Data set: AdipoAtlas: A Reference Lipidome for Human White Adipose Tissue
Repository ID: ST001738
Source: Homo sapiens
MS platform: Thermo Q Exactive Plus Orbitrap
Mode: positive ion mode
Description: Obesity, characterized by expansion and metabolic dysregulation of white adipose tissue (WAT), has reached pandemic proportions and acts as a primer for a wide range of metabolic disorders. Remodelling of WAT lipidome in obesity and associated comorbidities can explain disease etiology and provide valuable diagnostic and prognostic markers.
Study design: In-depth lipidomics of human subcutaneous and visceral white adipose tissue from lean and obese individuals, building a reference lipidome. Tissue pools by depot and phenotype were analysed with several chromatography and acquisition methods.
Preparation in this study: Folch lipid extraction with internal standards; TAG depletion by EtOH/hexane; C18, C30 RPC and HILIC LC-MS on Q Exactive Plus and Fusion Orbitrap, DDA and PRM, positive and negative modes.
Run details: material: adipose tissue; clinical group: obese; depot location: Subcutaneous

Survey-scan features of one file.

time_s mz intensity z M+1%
390 425.785 2.4e5 - -
390 1177.349 2.3e5 2 89
391 807.068 7.9e5 - -
391 230.248 2.4e5 - -
391 786.063 6.1e5 - -
391 788.078 5.0e5 1 49
391 161.968 4.3e5 - -
391 783.550 3.5e5 - -
391 776.520 3.1e5 - -
392 337.285 4.5e5 - -
392 806.546 4.2e5 - -
392 906.558 3.6e5 - -
392 800.582 3.4e5 - -
392 784.062 3.2e5 - -
392 390.764 5.6e5 2 44
392 403.772 2.9e5 2 69
393 822.540 2.3e6 1 50
393 798.600 1.1e6 1 51
393 808.076 9.9e5 - -
393 787.071 7.9e5 2 115
393 889.573 4.3e5 - -
393 1179.364 3.1e5 2 86
393 816.568 2.6e5 - -
393 452.779 2.6e5 - -
393 1181.378 2.5e5 - -
393 854.700 2.3e5 - -
393 158.973 1.3e6 - -
393 797.589 1.0e6 2 69
393 411.770 8.1e5 2 56
393 840.543 2.7e5 - -
394 809.083 1.3e6 1 56
394 800.616 8.7e5 1 41
394 489.314 7.7e5 2 47
394 763.994 6.4e5 - -
394 762.541 6.1e5 1 44
394 805.068 4.7e5 2 128
394 882.553 3.4e5 1 50
394 826.668 2.5e5 - -
394 404.788 2.4e5 - -
394 770.596 2.4e6 - -
